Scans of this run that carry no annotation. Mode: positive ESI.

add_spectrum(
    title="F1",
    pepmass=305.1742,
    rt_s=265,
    mz=[95.087,133.066,138.063,155.114,161.128,204.111,207.098,211.181,217.120,218.127,219.103,219.131,245.088,245.115,250.114,259.129,261.179,263.035,270.237,273.091,273.153,305.170],
    RelativeIntensity=[10,8,11,7,7,52,11,7,8,100,13,33,7,26,23,26,7,7,8,6,8,40]
)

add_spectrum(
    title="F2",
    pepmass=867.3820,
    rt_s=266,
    mz=[307.077,336.776,389.829,437.189,438.136,438.199,438.226,452.270,453.105,453.166,454.169,455.170,455.511,456.152,456.186,456.246,459.713,524.124,622.072,623.905,795.218,823.169],
    RelativeIntensity=[4,4,4,11,4,4,6,4,6,100,27,13,4,4,5,4,4,4,4,4,4,4]
)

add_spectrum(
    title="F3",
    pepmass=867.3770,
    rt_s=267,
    mz=[206.982,264.228,317.037,376.942,379.194,410.245,437.189,443.808,451.755,453.080,453.168,453.261,454.171,455.169,456.156,456.242,467.126,497.154,554.029,628.019,635.392,757.034],
    RelativeIntensity=[3,3,3,3,3,3,9,3,3,3,100,3,30,21,6,3,3,4,3,3,3,3]
)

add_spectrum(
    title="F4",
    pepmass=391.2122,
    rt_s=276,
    mz=[135.041,135.077,139.034,150.065,151.038,165.051,166.058,175.070,179.067,191.067,192.071,235.131,244.110,245.114,246.116,247.130,249.145,287.161,289.175,303.120,347.184,391.207],
    RelativeIntensity=[8,7,5,8,10,5,6,8,6,100,10,47,7,44,7,26,5,7,8,11,7,10]
)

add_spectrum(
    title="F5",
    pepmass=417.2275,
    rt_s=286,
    mz=[119.085,120.085,147.076,205.081,207.100,219.098,235.170,239.103,245.115,246.130,259.157,261.208,276.190,285.146,303.166,305.167,337.176,369.171,371.173,372.248,415.200,417.227],
    RelativeIntensity=[100,17,11,17,14,19,10,25,12,11,15,15,10,23,11,13,11,17,16,27,29,16]
)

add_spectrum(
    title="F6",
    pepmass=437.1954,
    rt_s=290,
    mz=[127.043,135.076,147.081,164.105,239.056,251.180,253.070,255.116,266.167,287.201,310.144,327.147,330.240,351.224,367.088,369.873,373.166,426.019,431.773,434.288,435.293,437.191],
    RelativeIntensity=[6,5,6,6,5,6,5,6,7,5,6,6,9,5,6,6,5,6,8,7,6,100]
)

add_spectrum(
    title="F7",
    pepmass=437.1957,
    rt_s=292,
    mz=[111.079,121.106,169.016,170.092,205.082,209.046,255.103,276.191,277.188,289.073,294.150,294.195,305.168,321.156,330.247,331.250,357.189,360.225,391.182,393.267,435.291,437.193],
    RelativeIntensity=[7,8,8,7,7,7,7,30,10,7,7,7,10,7,15,7,7,7,7,7,7,100]
)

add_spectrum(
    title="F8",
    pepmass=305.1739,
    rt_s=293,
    mz=[109.027,138.067,154.906,165.051,165.094,165.124,166.059,179.068,179.101,187.104,192.109,205.083,206.126,243.191,264.200,286.136,287.169,288.210,301.215,303.145,303.266,305.171],
    RelativeIntensity=[4,4,5,100,4,4,14,9,4,10,4,6,9,4,11,4,5,4,5,6,5,24]
)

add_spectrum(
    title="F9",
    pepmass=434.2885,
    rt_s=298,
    mz=[150.081,151.100,164.100,187.072,207.151,232.920,234.124,245.135,249.165,276.193,277.192,285.110,292.181,319.199,330.241,355.110,370.226,387.870,388.243,400.284,426.187,434.287],
    RelativeIntensity=[12,13,12,13,13,12,13,14,12,100,15,12,13,12,45,12,12,12,30,12,17,85]
)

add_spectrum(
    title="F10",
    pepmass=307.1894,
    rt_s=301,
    mz=[107.047,133.927,147.077,165.061,166.046,178.094,179.067,206.128,207.096,207.131,211.150,218.126,221.112,247.130,248.133,249.185,251.042,279.140,289.174,290.184,305.170,307.186],
    RelativeIntensity=[15,6,13,5,5,7,11,100,21,10,5,5,5,18,11,7,5,5,9,6,8,14]
)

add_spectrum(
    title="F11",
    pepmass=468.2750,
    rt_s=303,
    mz=[65.006,185.077,198.089,218.136,246.971,263.084,275.240,281.182,301.164,303.128,307.949,310.177,311.182,318.225,330.799,350.193,364.224,376.096,381.231,422.229,434.261,468.270],
    RelativeIntensity=[9,9,9,10,9,9,8,8,11,12,8,100,33,8,8,9,21,8,12,15,9,31]
)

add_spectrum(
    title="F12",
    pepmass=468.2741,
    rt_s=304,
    mz=[185.079,209.008,229.087,242.146,267.157,269.179,281.181,284.161,298.175,310.177,310.232,311.180,319.223,321.139,364.219,381.228,387.831,422.228,423.242,434.263,435.264,468.269],
    RelativeIntensity=[25,9,9,10,9,13,11,11,13,100,9,23,9,8,29,11,10,11,9,11,10,80]
)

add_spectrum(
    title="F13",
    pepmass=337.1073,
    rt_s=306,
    mz=[92.064,107.084,135.116,161.090,161.980,187.116,203.140,231.137,245.201,258.276,270.207,292.264,300.196,301.214,302.218,317.213,318.223,319.230,320.231,335.214,335.250,337.103],
    RelativeIntensity=[7,11,9,6,6,6,7,11,7,7,7,7,7,11,10,8,8,14,6,35,7,100]
)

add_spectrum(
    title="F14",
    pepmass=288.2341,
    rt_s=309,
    mz=[117.070,121.098,137.094,143.974,144.091,173.129,175.146,176.150,181.088,183.113,183.140,209.078,211.062,217.161,233.148,243.073,243.105,253.117,253.187,273.184,286.308,288.232],
    RelativeIntensity=[11,6,6,6,6,19,12,7,5,6,6,6,6,5,9,7,5,5,5,6,9,100]
)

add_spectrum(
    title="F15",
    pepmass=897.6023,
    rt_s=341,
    mz=[211.064,216.109,229.075,239.097,247.085,257.107,275.117,307.156,308.160,309.165,325.168,329.171,331.183,341.160,343.175,383.176,439.239,479.270,507.299,611.383,612.381,617.401],
    RelativeIntensity=[65,19,40,30,22,78,20,69,16,21,100,24,33,23,50,19,16,16,28,98,75,62]
)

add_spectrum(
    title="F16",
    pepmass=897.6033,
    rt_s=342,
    mz=[211.063,225.081,229.074,239.095,240.097,245.111,247.085,257.110,307.156,308.161,309.166,325.168,329.171,331.183,343.176,344.180,411.206,575.358,611.382,612.385,613.379,617.400],
    RelativeIntensity=[38,19,22,37,20,17,21,25,51,13,17,100,12,50,48,24,31,13,79,40,16,19]
)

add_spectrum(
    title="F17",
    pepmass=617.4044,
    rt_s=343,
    mz=[103.982,195.094,207.100,217.079,235.127,246.156,247.160,257.112,287.159,291.193,309.203,310.208,313.174,315.192,316.204,329.165,331.186,332.190,333.203,334.207,617.396],
    RelativeIntensity=[3,2,3,3,4,14,3,7,5,2,36,4,7,6,3,2,84,16,100,29,3]
)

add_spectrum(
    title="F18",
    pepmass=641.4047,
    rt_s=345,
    mz=[173.055,187.069,207.097,208.100,217.083,227.098,228.103,229.080,246.159,267.131,268.139,285.140,287.163,315.194,331.186,332.184,333.204,334.207,337.173,355.185,356.190,357.197],
    RelativeIntensity=[4,7,12,4,5,6,4,10,13,4,10,5,8,7,22,5,100,10,7,69,12,4]
)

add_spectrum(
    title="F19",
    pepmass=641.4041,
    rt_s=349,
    mz=[133.060,195.096,206.128,207.099,209.115,227.100,229.080,246.159,247.131,247.158,268.142,287.161,288.164,315.193,316.198,331.186,333.203,334.207,335.206,337.175,355.184,356.194],
    RelativeIntensity=[2,2,6,14,2,3,8,8,6,4,2,15,2,11,5,9,100,19,2,7,11,4]
)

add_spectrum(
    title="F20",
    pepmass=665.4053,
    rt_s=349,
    mz=[159.039,173.053,204.906,217.075,229.080,230.082,257.116,268.138,279.141,285.147,309.144,315.200,333.206,335.215,337.172,338.177,355.185,356.188,357.203,359.221,379.185,398.208],
    RelativeIntensity=[8,14,8,13,15,8,12,20,9,8,14,8,14,8,18,36,100,23,22,10,19,10]
)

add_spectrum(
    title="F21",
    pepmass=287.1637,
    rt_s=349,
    mz=[95.085,148.120,155.106,156.107,156.986,165.137,170.123,173.113,179.962,183.132,195.123,205.195,209.055,211.058,213.146,215.184,233.089,247.090,250.909,251.197,259.099,268.082],
    RelativeIntensity=[29,18,100,18,21,17,18,23,20,17,18,26,20,16,18,16,47,18,20,63,17,16]
)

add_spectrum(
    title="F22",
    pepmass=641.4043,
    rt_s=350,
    mz=[206.127,207.099,208.102,229.079,247.130,287.161,288.165,315.192,316.197,331.184,333.203,334.206,355.182],
    RelativeIntensity=[5,15,3,5,6,12,3,14,3,7,100,14,8]
)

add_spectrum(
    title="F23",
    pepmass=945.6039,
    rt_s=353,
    mz=[229.076,251.094,269.104,331.158,332.162,349.129,349.167,350.170,355.186,367.175,423.207,503.264,504.270,519.294,543.295,617.371,635.380,639.374,641.389,663.379,664.383,665.394],
    RelativeIntensity=[18,16,26,68,19,17,100,17,73,37,22,34,16,18,16,22,25,19,44,37,17,45]
)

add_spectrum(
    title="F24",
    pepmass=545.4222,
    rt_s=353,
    mz=[109.101,235.128,235.169,257.192,259.169,263.123,275.202,276.199,277.225,291.195,293.209,301.223,309.203,331.156,339.228,349.168,451.175,527.406,528.414,543.294,543.402,545.417],
    RelativeIntensity=[16,33,29,17,15,20,100,28,17,24,43,17,18,22,16,21,22,36,36,41,41,62]
)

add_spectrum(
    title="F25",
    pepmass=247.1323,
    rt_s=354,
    mz=[107.084,122.039,139.992,145.100,161.103,164.146,178.128,187.165,193.102,197.045,200.057,203.177,211.064,213.158,213.213,216.068,217.084,218.124,229.171,231.128,245.185,247.129],
    RelativeIntensity=[8,9,8,11,9,12,8,8,10,8,9,9,10,9,10,9,9,9,10,11,11,100]
)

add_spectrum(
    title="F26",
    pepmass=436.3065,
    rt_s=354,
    mz=[161.093,163.033,164.109,220.138,226.192,248.134,250.121,262.183,263.100,274.171,276.190,277.199,290.212,317.221,335.211,336.214,348.210,386.294,402.294,402.390,403.300,436.304],
    RelativeIntensity=[9,8,8,8,9,12,11,16,8,12,58,11,11,8,10,12,12,10,18,13,24,100]
)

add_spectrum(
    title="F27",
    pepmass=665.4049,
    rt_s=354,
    mz=[195.100,225.098,229.119,247.125,257.113,269.111,311.165,315.190,333.203,337.177,338.174,339.191,354.248,355.184,355.240,356.193,357.152,357.201,358.207,359.193,377.224,379.185],
    RelativeIntensity=[10,10,22,16,26,19,30,11,27,42,13,10,17,100,13,18,14,93,17,11,10,23]
)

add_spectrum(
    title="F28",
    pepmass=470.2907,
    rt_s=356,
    mz=[161.090,198.087,212.109,236.215,258.273,280.161,296.045,310.177,311.180,324.195,325.201,336.200,349.168,357.199,366.128,379.167,382.199,417.310,422.256,436.279,468.282,470.286],
    RelativeIntensity=[10,9,9,10,10,10,9,37,14,23,10,13,9,10,9,10,13,9,9,9,15,100]
)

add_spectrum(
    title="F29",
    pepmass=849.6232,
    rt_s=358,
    mz=[135.086,197.107,219.136,220.129,235.176,274.215,276.195,277.195,290.205,292.167,315.220,324.189,332.234,361.810,402.299,422.277,434.293,436.303,436.426,437.305,470.120,471.282],
    RelativeIntensity=[6,6,6,7,6,7,29,11,15,6,6,7,6,6,18,6,8,100,6,30,8,8]
)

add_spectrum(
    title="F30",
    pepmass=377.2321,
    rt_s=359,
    mz=[199.110,235.131,250.153,254.213,263.160,275.192,276.166,288.236,290.183,291.160,307.195,325.208,331.187,332.193,333.196,341.207,342.216,359.220,360.225,361.170,375.216,377.230],
    RelativeIntensity=[5,5,6,6,11,9,7,6,28,6,6,7,22,6,5,6,6,11,8,7,10,100]
)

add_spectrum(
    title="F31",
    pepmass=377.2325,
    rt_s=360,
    mz=[119.047,203.133,245.001,247.164,250.157,262.189,263.161,275.161,277.173,286.216,290.185,291.187,309.143,322.171,331.187,332.191,335.222,359.218,360.224,361.182,375.216,377.229],
    RelativeIntensity=[3,3,4,4,5,5,7,5,4,5,14,11,3,5,22,7,4,12,5,6,5,100]
)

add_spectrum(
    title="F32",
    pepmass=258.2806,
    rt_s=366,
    mz=[109.101,111.083,129.070,131.083,137.864,138.135,159.111,171.119,172.068,173.127,177.159,185.147,189.165,199.006,213.048,214.934,217.079,223.153,241.156,256.297,258.279],
    RelativeIntensity=[6,6,5,3,5,5,5,5,5,5,6,4,6,5,5,5,5,6,4,27,100]
)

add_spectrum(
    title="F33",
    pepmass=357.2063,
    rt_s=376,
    mz=[107.965,150.063,153.054,173.093,175.073,187.032,190.095,191.067,192.070,219.103,228.109,229.118,230.128,231.101,232.101,243.133,245.114,257.845,354.170,355.176,355.285,357.204],
    RelativeIntensity=[7,11,7,9,8,12,8,100,31,8,10,8,10,19,8,7,9,8,8,13,8,57]
)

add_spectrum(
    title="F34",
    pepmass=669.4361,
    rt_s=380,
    mz=[135.075,151.034,173.052,206.126,207.127,227.102,228.109,229.072,229.116,245.114,247.128,248.136,257.107,293.884,335.218,336.221,339.192,357.202,358.203,359.222,360.216,371.167],
    RelativeIntensity=[13,16,13,24,8,13,25,6,8,18,10,6,12,6,77,23,16,100,27,12,9,6]
)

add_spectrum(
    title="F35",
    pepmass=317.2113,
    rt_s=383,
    mz=[117.071,121.074,129.054,143.084,152.943,155.060,155.087,167.122,181.093,181.126,183.121,185.169,198.178,205.112,227.061,229.126,253.168,257.193,281.175,290.207,299.200,315.194],
    RelativeIntensity=[37,39,35,41,33,35,53,37,36,39,33,33,35,34,35,36,36,34,35,37,100,33]
)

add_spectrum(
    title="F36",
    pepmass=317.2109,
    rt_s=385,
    mz=[105.068,107.084,147.120,159.112,191.092,199.143,205.122,211.146,217.111,224.174,229.151,246.146,253.111,261.186,263.172,281.195,299.202,301.212,307.209,315.197,315.239,317.207],
    RelativeIntensity=[6,9,4,8,4,4,4,4,5,5,5,5,4,5,5,5,5,11,4,4,5,100]
)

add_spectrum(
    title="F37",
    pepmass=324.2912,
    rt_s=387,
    mz=[133.101,152.112,161.128,181.131,207.098,213.010,219.078,226.217,229.074,236.199,238.215,239.214,240.231,247.203,249.144,254.211,255.212,256.220,265.225,278.220,293.196,324.290],
    RelativeIntensity=[10,8,13,9,63,8,8,10,13,12,28,9,33,8,12,19,8,21,8,11,8,100]
)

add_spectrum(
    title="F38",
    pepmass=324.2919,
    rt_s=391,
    mz=[91.051,93.071,137.094,143.125,170.191,177.122,201.160,207.096,210.183,212.205,213.199,224.199,226.180,226.214,228.189,238.214,241.237,283.118,302.013,307.234,322.238,324.289],
    RelativeIntensity=[11,8,9,8,8,8,8,13,36,22,8,15,11,8,16,11,8,9,8,10,9,100]
)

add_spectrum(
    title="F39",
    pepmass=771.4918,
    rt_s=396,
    mz=[162.940,210.046,227.129,250.165,310.680,332.125,361.235,378.203,407.271,419.252,420.185,434.278,441.183,457.152,462.308,489.185,511.304,513.007,516.981,769.461,771.485],
    RelativeIntensity=[6,7,4,6,6,7,4,6,6,5,6,4,6,6,7,6,6,6,6,7,100]
)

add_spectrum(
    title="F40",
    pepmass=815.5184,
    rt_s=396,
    mz=[159.078,217.079,249.143,306.160,346.273,363.091,365.055,368.199,387.036,421.222,434.275,451.320,462.248,476.242,531.133,537.278,539.162,619.073,752.409,753.070,757.500,815.512],
    RelativeIntensity=[7,6,6,7,6,7,8,6,8,7,7,7,7,7,7,7,7,6,7,7,9,100]
)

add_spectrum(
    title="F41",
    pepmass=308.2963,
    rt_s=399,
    mz=[78.937,110.104,133.063,133.099,147.119,149.130,151.034,151.120,157.101,170.150,173.027,179.112,213.202,233.183,235.201,275.203,288.248,291.205,293.230,306.229,306.276,308.295],
    RelativeIntensity=[6,11,21,6,6,11,7,6,20,11,7,7,6,11,7,6,7,6,7,7,11,100]
)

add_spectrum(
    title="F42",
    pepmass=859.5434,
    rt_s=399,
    mz=[209.107,346.277,365.222,366.325,403.183,408.191,412.077,422.285,442.128,460.294,510.309,524.292,533.140,543.153,608.388,645.390,645.521,664.085,746.170,822.044,855.606,859.538],
    RelativeIntensity=[6,5,6,5,6,6,6,6,6,5,6,6,6,5,5,5,6,5,5,6,6,100]
)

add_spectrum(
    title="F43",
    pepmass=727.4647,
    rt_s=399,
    mz=[183.086,231.095,247.184,261.198,262.177,290.210,302.209,330.248,342.859,346.281,364.281,365.283,368.198,385.238,386.302,388.282,389.279,437.333,474.137,513.232,690.568,727.459],
    RelativeIntensity=[8,5,4,4,7,5,10,5,5,5,13,7,4,10,8,17,8,5,5,5,7,100]
)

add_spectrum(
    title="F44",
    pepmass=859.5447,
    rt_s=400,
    mz=[247.199,324.193,335.255,433.313,465.166,467.216,522.612,619.271,630.335,655.084,675.134,859.541],
    RelativeIntensity=[6,6,7,7,6,8,7,6,6,7,5,100]
)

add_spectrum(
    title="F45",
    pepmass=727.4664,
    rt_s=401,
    mz=[207.163,213.187,262.183,271.065,303.134,303.206,361.233,362.303,364.006,364.281,365.283,376.284,386.246,386.297,387.279,387.314,388.277,531.991,558.286,605.613,664.624,727.461],
    RelativeIntensity=[4,5,9,5,4,6,5,4,4,9,4,6,4,11,5,4,13,4,5,4,4,100]
)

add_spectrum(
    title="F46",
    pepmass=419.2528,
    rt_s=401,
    mz=[123.044,140.140,147.085,157.099,161.105,175.152,177.122,185.096,189.070,215.139,239.201,248.130,310.220,316.212,321.245,351.200,369.192,399.158,411.181,416.241,416.752,419.251],
    RelativeIntensity=[7,7,7,8,8,8,8,8,7,7,8,7,7,7,7,11,7,7,8,7,7,100]
)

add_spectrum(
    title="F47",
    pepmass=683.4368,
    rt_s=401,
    mz=[151.076,174.000,180.128,186.083,213.045,220.130,302.204,319.227,347.189,349.138,349.228,358.144,361.225,371.160,372.175,389.283,390.258,413.161,442.078,463.271,539.051,683.433],
    RelativeIntensity=[7,6,7,6,6,6,11,6,8,7,7,5,12,9,5,7,5,5,6,6,5,100]
)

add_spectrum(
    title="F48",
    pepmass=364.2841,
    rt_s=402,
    mz=[137.136,159.111,164.105,185.104,220.172,221.175,222.063,249.206,262.178,263.176,265.173,288.231,290.208,291.209,303.224,320.936,349.202,361.238,362.185,362.237,362.298,364.284],
    RelativeIntensity=[13,12,10,8,7,9,8,9,25,9,8,8,8,7,9,9,8,35,8,100,36,37]
)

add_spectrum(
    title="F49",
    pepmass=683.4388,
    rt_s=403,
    mz=[154.995,214.112,232.102,287.164,288.204,291.171,319.224,347.255,348.191,351.256,357.195,359.206,361.236,368.343,369.123,371.161,383.228,396.284,397.298,429.134,587.331,683.434],
    RelativeIntensity=[6,7,7,7,8,7,7,7,6,6,6,6,14,6,7,12,6,15,8,6,9,100]
)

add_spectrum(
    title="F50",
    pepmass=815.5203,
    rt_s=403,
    mz=[116.059,141.054,185.082,199.101,243.114,257.151,336.123,431.149,435.291,476.278,499.104,565.286,578.269,590.401,600.446,612.780,615.641,763.476,790.712,811.565,813.229,815.513],
    RelativeIntensity=[1,1,1,1,1,1,1,1,1,1,1,1,1,1,1,1,1,1,1,1,1,100]
)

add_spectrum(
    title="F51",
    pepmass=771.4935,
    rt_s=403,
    mz=[77.957,134.086,149.096,257.149,346.269,351.183,359.203,361.228,362.313,364.241,376.281,396.287,421.312,489.282,507.285,541.304,547.522,688.833,730.288,762.877,768.523,771.484],
    RelativeIntensity=[2,1,1,1,1,1,1,3,2,1,2,2,1,1,2,1,1,1,1,1,1,100]
)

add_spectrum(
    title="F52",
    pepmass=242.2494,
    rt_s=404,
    mz=[99.081,135.116,153.014,160.878,163.064,166.043,172.168,173.174,199.060,200.195,201.185,215.039,221.061,240.261,242.246],
    RelativeIntensity=[6,6,6,7,8,6,17,6,6,7,11,7,6,7,100]
)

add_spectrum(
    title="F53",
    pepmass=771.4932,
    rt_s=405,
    mz=[120.053,189.064,200.054,264.195,269.109,277.191,283.091,335.237,339.950,361.226,362.299,365.259,369.073,409.237,411.293,423.242,516.257,672.409,767.535,768.405,768.509,771.486],
    RelativeIntensity=[1,1,1,1,1,1,1,1,1,1,1,1,1,1,1,1,1,1,1,1,1,100]
)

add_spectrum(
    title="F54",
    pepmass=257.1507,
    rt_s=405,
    mz=[105.071,108.087,138.100,150.145,151.107,155.112,167.045,171.160,177.165,178.168,179.162,185.174,196.178,199.025,203.072,214.183,215.004,238.088,254.245,254.293,255.249,257.148],
    RelativeIntensity=[2,2,2,2,2,2,2,2,2,3,2,3,4,2,2,3,2,2,2,2,23,100]
)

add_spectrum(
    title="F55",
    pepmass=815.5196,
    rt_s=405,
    mz=[228.193,247.043,257.145,273.133,343.212,360.218,386.249,405.301,419.169,420.288,449.182,463.219,482.285,499.357,627.170,644.202,771.139,787.843,799.157,811.611,813.279,815.512],
    RelativeIntensity=[2,2,3,2,2,2,2,2,2,2,2,2,4,2,2,2,2,2,3,3,2,100]
)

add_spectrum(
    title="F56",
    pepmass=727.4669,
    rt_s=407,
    mz=[135.076,213.055,257.148,258.150,259.154,261.977,267.124,305.112,343.232,359.224,377.270,381.189,385.230,386.305,449.187,479.275,491.304,618.622,641.344,723.509,725.466,727.458],
    RelativeIntensity=[1,1,24,4,1,1,1,1,1,1,1,1,1,1,1,1,3,1,1,1,12,100]
)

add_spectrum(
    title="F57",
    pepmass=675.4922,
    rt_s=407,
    mz=[149.093,191.068,216.107,235.130,245.111,251.130,252.134,269.142,270.146,287.151,335.220,337.234,338.238,341.210,343.223,344.230,359.217,360.220,361.235,463.305,464.309,481.316],
    RelativeIntensity=[5,17,4,6,5,25,6,14,6,9,5,46,15,11,4,4,100,20,22,20,4,13]
)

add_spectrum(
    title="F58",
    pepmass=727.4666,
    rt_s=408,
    mz=[121.076,216.086,257.147,258.152,259.156,288.167,361.246,375.197,385.245,449.185,450.188,461.268,463.326,478.268,479.281,491.304,492.313,723.499,723.992,724.506,725.468,727.460],
    RelativeIntensity=[1,1,13,3,1,1,1,1,1,1,1,1,1,1,1,2,1,1,1,1,15,100]
)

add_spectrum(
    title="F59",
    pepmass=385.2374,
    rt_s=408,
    mz=[134.956,144.091,201.080,209.161,215.104,236.145,253.748,255.129,257.108,258.150,261.209,277.085,302.211,313.179,348.277,355.080,365.208,366.204,367.210,382.208,383.221,385.234],
    RelativeIntensity=[4,4,3,3,5,3,4,3,13,3,4,4,6,5,3,3,5,5,4,3,4,100]
)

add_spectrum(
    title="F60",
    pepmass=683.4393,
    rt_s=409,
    mz=[177.167,185.082,215.063,235.033,246.121,343.224,359.217,361.238,364.285,365.193,367.227,371.165,371.217,372.168,385.224,467.302,597.335,653.246,655.725,679.490,681.421,683.434],
    RelativeIntensity=[1,1,1,1,1,1,1,1,1,1,1,3,1,1,1,1,1,1,1,1,1,100]
)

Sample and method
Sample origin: Cyanobacteria
MS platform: maXis
Preparation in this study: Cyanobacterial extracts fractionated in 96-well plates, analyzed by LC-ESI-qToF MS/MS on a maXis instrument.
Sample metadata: method: LC-ESI-qToF MS/MS, maXis
Dataset: Cyanobacteria
MassIVE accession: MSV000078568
